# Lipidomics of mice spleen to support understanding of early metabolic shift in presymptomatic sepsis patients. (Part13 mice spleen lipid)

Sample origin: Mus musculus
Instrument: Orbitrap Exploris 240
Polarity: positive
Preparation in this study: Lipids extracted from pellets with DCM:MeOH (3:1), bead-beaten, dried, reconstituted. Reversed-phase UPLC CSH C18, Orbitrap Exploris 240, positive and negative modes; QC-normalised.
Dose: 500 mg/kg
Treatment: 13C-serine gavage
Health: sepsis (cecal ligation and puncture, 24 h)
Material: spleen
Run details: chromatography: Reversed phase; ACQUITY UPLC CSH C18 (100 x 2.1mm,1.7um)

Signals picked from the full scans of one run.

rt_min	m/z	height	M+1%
14.01	669.543	3.6e5	-
14.01	682.487	2.9e5	-
14.02	744.242	1.5e6	54
14.02	968.316	7.5e5	56
14.02	967.318	7.3e5	-
14.02	1159.365	5.6e5	-
14.02	1194.230	4.4e5	-
14.02	1158.366	3.9e5	-
14.02	1280.310	3.1e5	110
14.02	484.384	2.8e5	-
14.03	776.653	1.9e6	38
14.03	1140.734	1.6e6	71
14.03	803.671	8.2e5	-
14.03	1178.033	7.4e5	-
14.03	966.317	6.4e5	-
14.03	1217.238	4.6e5	-
14.03	1248.287	3.7e5	66
14.03	1246.281	3.6e5	-
14.03	528.411	3.2e5	-
14.03	368.425	3.1e5	-
14.04	1080.237	2.0e6	96
14.04	1117.335	1.9e6	96
14.04	1079.238	1.5e6	-
14.04	1095.217	1.4e6	109
14.04	1197.139	1.4e6	106
14.04	1202.226	1.1e6	110
14.04	1209.291	1.1e6	-
14.04	1039.250	8.4e5	81
14.04	1067.645	6.9e5	77
14.04	1178.383	6.6e5	-
14.04	1177.037	6.3e5	-
14.04	949.199	5.1e5	84
14.04	1374.359	3.6e5	54
14.04	1450.160	3.0e5	-
14.04	1069.132	3.0e5	-
14.05	1102.318	2.5e6	103
14.05	1160.185	1.2e6	97
14.05	666.688	1.0e6	40
14.05	1159.185	8.9e5	-
14.05	1372.362	8.8e5	-
14.05	1136.344	6.0e5	43
14.05	1371.363	5.5e5	-
14.05	812.698	5.1e5	-
14.05	1346.238	4.3e5	-
14.06	593.598	9.7e5	48
14.06	828.685	5.2e5	53
14.06	610.625	4.2e5	-
14.06	610.185	3.4e5	-
14.07	966.226	2.5e6	86
14.07	1023.291	3.6e5	-
14.07	1132.275	3.2e5	96
14.07	1027.281	2.8e5	-
14.08	1000.289	1.4e6	58
14.08	672.593	8.5e5	46
14.08	677.549	7.9e5	-
14.08	878.700	7.1e5	62
14.08	655.565	2.8e5	-
14.09	1420.274	3.8e5	-
14.09	304.300	3.4e5	-
14.09	710.518	3.1e5	-
14.11	624.630	5.9e5	61
14.11	648.593	5.5e5	-
14.11	653.549	5.3e5	-
14.11	793.614	3.9e5	-
14.11	884.712	3.8e5	-
14.11	666.640	3.5e5	-
14.11	833.606	3.2e5	-
14.11	1157.268	2.8e5	-
14.12	1158.289	3.7e6	109
14.12	634.613	1.3e6	47
14.12	1137.172	1.2e6	78
14.12	1251.226	1.2e6	115
14.12	1143.268	9.6e5	-
14.12	1250.224	9.2e5	-
14.12	758.606	6.9e5	50
14.12	852.685	6.5e5	67
14.12	1157.183	6.4e5	-
14.12	1100.216	6.3e5	98
14.12	656.596	6.2e5	-
14.12	1155.184	5.6e5	-
14.12	1311.299	5.0e5	-
14.12	1117.407	4.5e5	-
14.12	707.703	3.4e5	-
14.12	670.611	3.3e5	-
14.12	925.273	3.0e5	-
14.13	1190.313	2.4e6	117
14.13	1263.357	1.6e6	108
14.13	1138.252	1.5e6	-
14.13	1262.356	1.2e6	-
14.13	982.253	1.1e6	85
14.13	1141.210	9.0e5	-
14.13	1357.253	8.8e5	-
14.13	648.629	8.8e5	60
14.13	1354.255	8.3e5	114
14.13	1052.373	7.6e5	88
14.13	765.577	6.4e5	-
14.13	1228.221	4.6e5	-
14.13	1010.254	4.5e5	88
14.13	616.603	4.0e5	-
14.13	751.561	4.0e5	-
14.13	674.607	3.3e5	-
14.13	220.935	3.0e5	-
14.13	679.563	2.9e5	-
14.14	1025.343	1.2e6	84
14.14	1024.340	1.0e6	-
14.14	1140.214	6.8e5	-
14.14	1038.355	5.3e5	83
14.14	608.598	3.9e5	-
14.15	820.664	1.9e6	56
14.15	1478.243	9.8e5	-
14.15	1233.369	6.2e5	74
14.15	1476.243	6.0e5	-
14.15	701.409	5.7e5	60
14.15	918.695	4.7e5	-
14.15	685.204	3.5e5	-
14.15	1349.155	3.0e5	-
14.15	1347.154	2.9e5	-
14.16	1206.232	3.6e6	-
14.16	1221.255	2.9e6	48
14.16	798.682	2.7e6	58
14.16	1203.227	1.2e6	-
14.16	770.259	1.1e6	-
14.16	1202.227	9.8e5	-
14.16	723.532	8.3e5	49
14.16	772.257	7.8e5	-
14.16	1160.186	6.4e5	100
14.16	695.560	6.0e5	-
14.16	482.405	3.9e5	-
14.16	1481.240	3.7e5	-
14.17	1224.302	3.5e6	122
14.17	844.679	2.5e6	44
14.17	888.304	2.2e6	70
14.17	685.436	1.2e6	-
14.17	690.603	9.9e5	51
14.17	771.260	9.2e5	-
14.17	1327.317	7.9e5	-
14.17	1273.259	6.3e5	-
14.17	1254.331	5.0e5	-
14.17	854.697	3.3e5	-
14.17	371.240	2.8e5	-
14.18	1356.255	1.0e6	-
14.19	995.258	9.1e5	-
14.19	1232.373	5.8e5	-
14.20	758.258	2.8e6	70
14.20	1321.379	2.2e6	-
14.20	1140.732	1.9e6	111
14.20	1067.643	1.1e6	74
14.20	1265.330	1.1e6	-
14.20	1235.377	5.7e5	-
14.20	760.621	5.6e5	-
14.20	624.237	4.7e5	-
14.20	1445.377	4.7e5	-
14.21	203.086	2.4e6	-
14.21	355.070	2.0e6	-
14.21	1283.368	2.0e6	-
14.21	1296.624	1.9e6	-
14.21	1259.332	1.8e6	124
14.21	359.028	1.7e6	-
14.21	299.062	1.5e6	-
14.21	1279.341	1.4e6	-
14.21	1294.623	1.2e6	-
14.21	285.010	1.1e6	-
14.21	323.848	1.1e6	-
14.21	323.597	8.5e5	-
14.21	324.097	8.4e5	-
14.21	1320.381	7.8e5	-
14.21	324.346	7.6e5	-
14.21	1192.257	6.5e5	-
14.21	324.596	6.2e5	-
14.21	223.064	5.0e5	-
14.21	324.585	4.7e5	-
14.21	283.175	4.6e5	-
14.21	468.390	4.5e5	-
14.21	438.379	4.2e5	-
14.22	1335.393	3.5e6	-
14.22	1296.524	3.4e6	77
14.22	1280.367	2.6e6	103
14.22	837.682	1.9e6	43
14.22	1310.381	1.2e6	-
14.22	268.979	1.1e6	-
14.22	638.656	1.0e6	-
14.22	870.696	1.0e6	-
14.22	227.450	8.7e5	-
14.22	1309.381	8.0e5	-
14.22	1268.342	7.8e5	-
14.22	818.663	7.5e5	-
14.22	1252.332	5.8e5	-
14.23	1412.379	6.4e5	-
14.25	1282.368	3.0e6	-
14.25	1284.363	1.2e6	54
14.25	610.625	5.2e5	-
14.26	1161.350	1.3e6	85
14.26	313.274	1.2e6	-
14.26	1160.349	1.1e6	-
14.26	1150.312	9.1e5	-
14.26	1232.041	9.1e5	75
14.26	1148.319	8.5e5	-
14.26	1200.073	7.6e5	-
14.26	871.698	5.8e5	-
14.26	1040.336	5.1e5	76
14.26	920.710	4.3e5	-
14.26	670.635	4.3e5	-
14.26	224.128	3.7e5	-
14.26	1253.335	3.1e5	-
14.27	656.620	1.6e6	49
14.27	642.603	1.4e6	53
14.27	687.514	1.4e6	46
14.27	597.546	1.3e6	-
14.27	341.305	1.2e6	26
14.27	1072.306	5.0e5	-
14.27	749.484	4.3e5	-
14.27	1274.249	3.3e5	-
14.27	792.673	2.9e5	-
14.27	999.304	2.8e5	-
14.28	640.588	1.5e6	48
14.28	750.408	1.2e6	62
14.28	1084.305	1.1e6	102
14.28	1311.298	7.2e5	50
14.28	1308.298	6.8e5	122
14.28	1392.186	3.4e5	-
14.28	706.504	3.4e5	-
14.29	894.695	1.8e6	65
14.29	779.594	1.2e6	32
14.29	1098.321	6.2e5	-
14.29	1287.272	6.1e5	-
14.29	1242.082	5.8e5	63
14.29	1340.336	4.8e5	119
14.29	705.503	4.2e5	-
14.29	752.561	3.3e5	-
14.29	1429.243	3.0e5	-
14.30	1113.340	2.6e6	-
14.30	1112.340	2.2e6	-
14.30	1099.325	1.0e6	99
14.30	1160.285	9.3e5	-
14.30	1123.240	7.4e5	49
14.30	1446.381	5.6e5	67
14.30	1178.298	5.0e5	-
14.30	1162.280	4.8e5	-
14.30	496.421	2.8e5	-
14.30	727.482	2.8e5	-
14.31	1142.384	3.3e6	-
14.31	1156.391	2.7e6	96
14.31	1115.194	1.4e6	110
14.31	721.595	1.3e6	50
14.31	1116.514	1.3e6	-
14.31	1155.383	1.2e6	-
14.31	299.062	1.1e6	-
14.31	1115.483	1.1e6	-
14.31	645.543	1.1e6	50
14.31	359.029	1.0e6	-
14.31	355.070	1.0e6	-
14.31	1037.269	9.0e5	74
14.31	1141.367	6.1e5	-
14.31	661.517	4.3e5	-
14.31	368.425	4.3e5	-
14.31	279.093	3.3e5	-
14.31	540.446	3.2e5	-
14.31	278.593	3.2e5	-
14.31	950.803	3.2e5	-
14.31	278.843	3.0e5	-
14.32	778.590	2.1e6	-
14.32	716.641	9.3e5	50
14.32	666.604	8.5e5	36
14.32	671.558	4.8e5	-
14.32	681.485	3.8e5	-
14.32	1401.247	3.5e5	-
14.32	1194.249	3.3e5	-
14.32	765.522	3.3e5	-
14.33	1186.358	2.1e6	111
14.33	749.548	8.7e5	-
14.33	950.285	6.5e5	-
14.33	772.623	4.4e5	-
14.33	942.349	4.1e5	-
14.33	770.258	3.7e5	-
14.33	771.259	3.3e5	-
14.33	709.515	3.0e5	-
14.33	786.639	2.9e5	-
14.34	744.593	1.7e6	57
14.34	1011.325	1.3e6	87
14.34	1010.324	1.1e6	-
14.34	1282.298	1.1e6	59
14.34	750.554	7.7e5	37
14.34	951.287	6.6e5	71
14.34	1147.264	6.0e5	-
14.34	727.566	2.9e5	69
14.34	1336.386	2.8e5	-
14.36	1161.282	5.3e5	-
14.36	774.357	4.8e5	-
14.36	835.238	3.0e5	-
14.37	1369.271	6.4e5	-
14.37	629.549	4.1e5	-
14.38	686.585	3.2e6	56
14.38	772.274	1.7e6	75
14.38	870.695	1.1e6	55
14.38	1371.364	4.2e5	117
14.38	607.566	3.8e5	-
14.38	738.597	3.4e5	-
14.39	707.704	2.4e6	59
14.39	1318.232	1.6e6	104
14.39	1477.242	1.3e6	-
14.39	693.689	9.0e5	60
14.39	1282.374	4.9e5	-
14.39	749.750	3.6e5	-
14.39	735.733	3.4e5	-
14.39	732.582	3.0e5	-
14.40	892.244	3.6e6	86
14.40	1480.242	9.4e5	-
14.40	1354.255	8.7e5	-
14.40	1356.255	8.3e5	-
14.40	1297.284	5.2e5	55
14.40	794.686	4.3e5	-
14.40	1280.373	4.2e5	-
14.40	1101.300	3.0e5	-
14.41	644.596	3.0e6	47
14.41	604.603	1.8e6	44
14.41	695.702	1.5e6	52
14.41	1176.211	8.5e5	93
14.41	1232.274	7.9e5	109
14.41	850.655	5.9e5	-
14.41	660.570	4.1e5	61
14.41	1306.400	3.9e5	117
14.41	1309.400	3.8e5	72
14.42	656.583	5.2e5	53
14.42	1482.238	4.2e5	-
14.42	990.408	2.9e5	-
14.43	906.260	3.6e6	92
14.43	1478.241	1.6e6	83
14.43	1333.223	6.7e5	-
14.43	1250.331	5.3e5	66
14.43	817.715	4.7e5	-
14.43	852.650	4.4e5	-
14.43	1193.255	4.0e5	-
14.43	1248.330	3.3e5	117
14.43	1313.302	3.2e5	-
14.43	239.149	2.9e5	-
14.44	1262.356	2.6e6	119
14.44	288.922	8.9e5	-
14.44	565.567	6.5e5	-
14.44	1308.400	5.0e5	-
14.44	445.120	4.9e5	-
14.44	1420.387	4.6e5	102
14.44	758.222	3.8e5	-
14.44	616.463	3.5e5	-
14.44	1417.384	3.1e5	-
14.44	784.666	3.0e5	-
14.45	1389.308	3.2e6	107
14.45	1369.560	2.5e6	-
14.45	1371.557	1.9e6	-
14.45	1409.409	1.9e6	-
14.45	1354.359	1.1e6	116
14.45	1369.667	1.1e6	-
14.45	355.070	1.1e6	28
14.45	1395.400	1.1e6	-
14.45	299.062	9.0e5	-
14.45	1112.339	8.2e5	98
14.45	1353.359	7.4e5	-
14.45	1126.392	7.1e5	-
14.45	818.261	5.6e5	-
14.45	1439.462	5.6e5	130
14.45	819.262	5.0e5	82
14.45	342.720	4.2e5	-
14.45	342.589	4.2e5	-
14.45	297.083	3.6e5	-
14.45	570.458	3.5e5	-
14.45	1252.229	3.5e5	-
14.45	1330.321	3.2e5	-
14.45	1224.339	3.1e5	-
14.45	1419.380	2.9e5	-
14.46	1369.165	3.4e6	94
14.46	1370.603	3.4e6	77
14.46	1368.164	2.4e6	-
14.46	1368.603	2.2e6	-
14.46	359.029	1.6e6	-
14.46	1333.345	1.2e6	103
14.46	1369.103	1.2e6	260
14.46	1371.099	1.0e6	258
14.46	1373.600	9.6e5	-
14.46	203.086	8.9e5	-
14.46	1127.392	8.8e5	107
14.46	268.978	7.9e5	-
14.46	1481.242	5.8e5	-
14.46	285.010	5.5e5	-
14.46	666.687	5.1e5	-
14.46	342.603	5.0e5	-
14.46	225.043	4.7e5	-
14.46	342.353	4.6e5	-
14.46	429.089	4.4e5	-
14.46	342.103	4.4e5	-
14.46	342.852	3.5e5	-
14.46	1098.359	3.4e5	-
14.46	1394.402	3.3e5	-
14.46	892.541	3.1e5	-
14.46	528.411	3.0e5	-
14.46	1086.306	3.0e5	-
14.47	1476.241	1.1e6	-
14.47	951.287	4.1e5	74
14.49	950.286	3.5e5	-
14.50	1101.214	7.5e5	79
14.50	1100.214	5.7e5	-
14.50	1193.256	3.0e5	-
